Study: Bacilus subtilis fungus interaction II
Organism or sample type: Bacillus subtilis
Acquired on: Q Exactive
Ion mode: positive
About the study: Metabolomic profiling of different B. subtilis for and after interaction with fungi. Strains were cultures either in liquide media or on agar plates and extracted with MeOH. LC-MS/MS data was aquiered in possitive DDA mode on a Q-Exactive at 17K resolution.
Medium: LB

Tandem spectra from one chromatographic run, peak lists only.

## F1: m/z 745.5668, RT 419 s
m/e	INTENSITY
195.003	37
409.183	5
521.309	16
551.506	4
633.434	30
745.560	100

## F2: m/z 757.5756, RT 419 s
m/e	INTENSITY
91.928	4
154.971	3
195.003	14
305.151	2
355.970	3
401.130	3
431.250	8
515.381	11
645.444	5
757.573	100

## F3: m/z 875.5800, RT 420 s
m/e	INTENSITY
91.929	10
231.101	9
241.087	6
259.096	38
277.107	11
287.090	10
305.101	26
323.113	22
815.557	16
875.586	100

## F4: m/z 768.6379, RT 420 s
m/e	INTENSITY
91.929	9
125.024	7
149.060	46
177.056	6
193.048	6
198.975	64
221.045	31
239.056	100
257.066	58
727.484	8

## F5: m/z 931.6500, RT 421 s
m/e	INTENSITY
91.926	10
213.091	10
221.082	8
245.080	12
259.096	46
277.106	25
287.091	23
305.102	44
323.112	70
931.654	100

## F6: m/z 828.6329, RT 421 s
m/e	INTENSITY
91.929	4
279.156	4
391.282	80
575.426	18
828.634	100

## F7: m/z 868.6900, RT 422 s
m/e	INTENSITY
189.091	15
205.087	5
207.102	27
233.080	4
235.097	51
279.086	58
297.096	100
409.223	5
844.867	4

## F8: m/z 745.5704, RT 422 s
m/e	INTENSITY
195.003	61
521.307	10
551.507	5
633.435	19
745.561	100

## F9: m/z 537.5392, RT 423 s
m/e	INTENSITY
281.295	33
282.279	100
299.305	23
537.546	7

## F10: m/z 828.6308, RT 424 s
m/e	INTENSITY
91.926	3
391.282	66
575.424	13
828.634	100

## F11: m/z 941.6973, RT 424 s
m/e	INTENSITY
91.928	10
282.150	8
302.175	5
335.219	20
571.613	5
629.474	10
640.408	5
685.476	5
881.668	5
941.694	100

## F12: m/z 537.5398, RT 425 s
m/e	INTENSITY
281.295	29
282.279	100
299.305	20
537.547	5

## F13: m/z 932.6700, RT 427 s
m/e	INTENSITY
125.104	7
151.160	7
236.092	9
245.080	12
259.097	11
288.148	7
306.104	7
323.112	28
373.700	9
932.676	100

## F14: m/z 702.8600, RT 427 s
m/e	INTENSITY
90.977	42
91.927	10
158.964	50
226.952	100
362.926	28
430.913	6

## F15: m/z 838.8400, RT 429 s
m/e	INTENSITY
90.977	30
158.964	51
226.952	100
294.939	8
362.927	29
430.914	19

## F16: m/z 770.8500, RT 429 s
m/e	INTENSITY
90.977	39
158.964	55
226.952	100
241.071	10
362.925	20
430.913	9

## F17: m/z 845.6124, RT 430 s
m/e	INTENSITY
189.091	12
207.102	13
217.086	9
233.081	12
251.092	9
279.086	24
297.097	20
673.465	11
785.593	9
845.612	100

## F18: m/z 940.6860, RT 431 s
m/e	INTENSITY
91.929	10
226.951	10
282.149	13
328.153	20
374.159	13
544.290	9
656.412	10
768.541	8
852.785	8
940.685	100

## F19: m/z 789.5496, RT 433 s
m/e	INTENSITY
189.092	50
207.102	98
208.105	28
233.081	28
235.097	31
279.086	100
297.098	70
618.408	77
722.461	50
730.533	66

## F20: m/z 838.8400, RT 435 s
m/e	INTENSITY
90.977	31
158.964	54
226.952	100
362.927	28
430.914	21

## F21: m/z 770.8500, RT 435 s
m/e	INTENSITY
90.977	34
158.964	56
226.952	100
241.071	4
294.938	7
362.927	27
430.914	10

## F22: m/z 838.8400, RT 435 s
m/e	INTENSITY
90.977	27
158.964	53
226.952	100
226.974	4
362.928	24
430.914	17

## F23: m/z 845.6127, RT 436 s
m/e	INTENSITY
189.091	16
207.102	24
217.087	13
233.082	18
235.096	13
279.086	32
297.096	34
673.466	19
785.591	21
845.613	100

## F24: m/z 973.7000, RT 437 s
m/e	INTENSITY
91.928	7
193.791	6
259.094	8
269.081	7
287.089	10
305.102	6
333.890	6
351.109	27
388.756	6
973.694	100

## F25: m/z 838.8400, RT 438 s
m/e	INTENSITY
90.977	25
158.964	37
226.952	100
294.938	7
362.927	23
430.916	17

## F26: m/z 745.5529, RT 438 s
m/e	INTENSITY
95.086	5
195.003	100
409.184	7
521.311	15
551.505	9
633.435	28
745.561	93

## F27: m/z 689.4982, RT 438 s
m/e	INTENSITY
215.994	1
465.246	11
577.373	28
689.497	100

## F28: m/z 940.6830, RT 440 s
m/e	INTENSITY
90.977	6
226.953	10
302.174	8
330.170	7
374.158	6
736.486	9
754.084	6
768.538	12
880.647	7
940.686	100

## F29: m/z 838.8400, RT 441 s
m/e	INTENSITY
90.977	24
158.964	40
226.952	100
362.927	24
430.916	16

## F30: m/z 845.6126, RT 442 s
m/e	INTENSITY
189.091	12
205.086	12
207.102	11
233.081	42
251.092	26
261.076	33
279.087	68
297.097	47
785.592	10
845.613	100

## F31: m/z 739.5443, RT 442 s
m/e	INTENSITY
86.886	3
198.975	39
408.947	4
422.724	4
483.292	15
557.705	4
696.679	5
712.044	4
739.543	100

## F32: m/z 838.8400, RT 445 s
m/e	INTENSITY
90.977	31
158.964	55
226.952	100
362.928	32
430.913	19

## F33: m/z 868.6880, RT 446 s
m/e	INTENSITY
91.926	7
205.087	5
207.102	6
233.081	19
235.098	5
251.091	7
261.077	23
279.086	46
297.096	100
409.223	4

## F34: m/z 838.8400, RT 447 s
m/e	INTENSITY
90.977	22
158.964	37
226.952	100
362.927	28
430.912	17

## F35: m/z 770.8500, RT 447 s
m/e	INTENSITY
90.977	34
158.964	52
226.952	100
362.928	14
430.914	7

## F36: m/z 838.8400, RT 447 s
m/e	INTENSITY
90.977	28
158.964	44
226.952	100
362.927	27
430.915	22

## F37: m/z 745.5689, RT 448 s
m/e	INTENSITY
95.086	3
109.101	2
176.993	3
195.003	52
409.184	8
459.311	2
521.309	13
551.503	4
633.434	25
745.560	100

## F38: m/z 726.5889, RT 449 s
m/e	INTENSITY
91.928	9
163.075	27
181.050	58
207.066	22
209.081	25
235.060	19
253.071	100
271.081	7
309.132	23
327.144	7

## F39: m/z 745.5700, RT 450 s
m/e	INTENSITY
195.003	84
409.184	8
521.312	13
551.507	7
633.434	19
745.562	100

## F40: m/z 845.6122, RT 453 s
m/e	INTENSITY
187.076	7
205.086	14
215.070	7
233.081	19
251.091	27
261.076	15
279.086	67
297.097	62
785.587	11
845.612	100

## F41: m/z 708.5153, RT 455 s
m/e	INTENSITY
327.078	12
383.141	32
439.204	59
495.266	100
551.329	53
607.393	54
663.455	38

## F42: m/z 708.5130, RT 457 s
m/e	INTENSITY
327.078	12
383.141	27
439.204	55
495.266	100
551.329	48
607.392	46
663.454	33

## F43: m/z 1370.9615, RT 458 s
m/e	INTENSITY
91.928	4
383.142	17
439.203	46
495.267	96
551.328	55
607.391	57
663.455	100
708.509	9

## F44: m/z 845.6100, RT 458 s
m/e	INTENSITY
187.074	5
189.091	13
205.086	17
207.102	8
233.082	21
251.092	20
261.074	6
279.087	100
297.096	16
845.614	88

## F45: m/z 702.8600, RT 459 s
m/e	INTENSITY
90.977	34
158.964	44
226.952	100
362.927	24

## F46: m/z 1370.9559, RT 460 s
m/e	INTENSITY
327.079	5
383.141	18
439.204	45
495.266	100
551.328	43
607.392	40
663.454	54

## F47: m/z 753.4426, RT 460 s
m/e	INTENSITY
176.992	4
198.974	100
216.985	5
685.434	13

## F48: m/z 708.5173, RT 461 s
m/e	INTENSITY
124.938	7
167.980	17
327.078	12
383.141	29
401.207	8
439.204	54
495.266	100
551.329	54
607.392	61
663.454	42

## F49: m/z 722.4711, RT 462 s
m/e	INTENSITY
124.938	11
167.980	31
176.992	3
185.990	10
301.210	4
401.207	12
415.222	5
423.189	6
466.230	7
722.471	100

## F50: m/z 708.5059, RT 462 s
m/e	INTENSITY
124.938	39
167.980	100
185.991	32
401.207	55
439.204	30
466.231	30
495.266	56
551.329	38
607.393	39
663.454	27
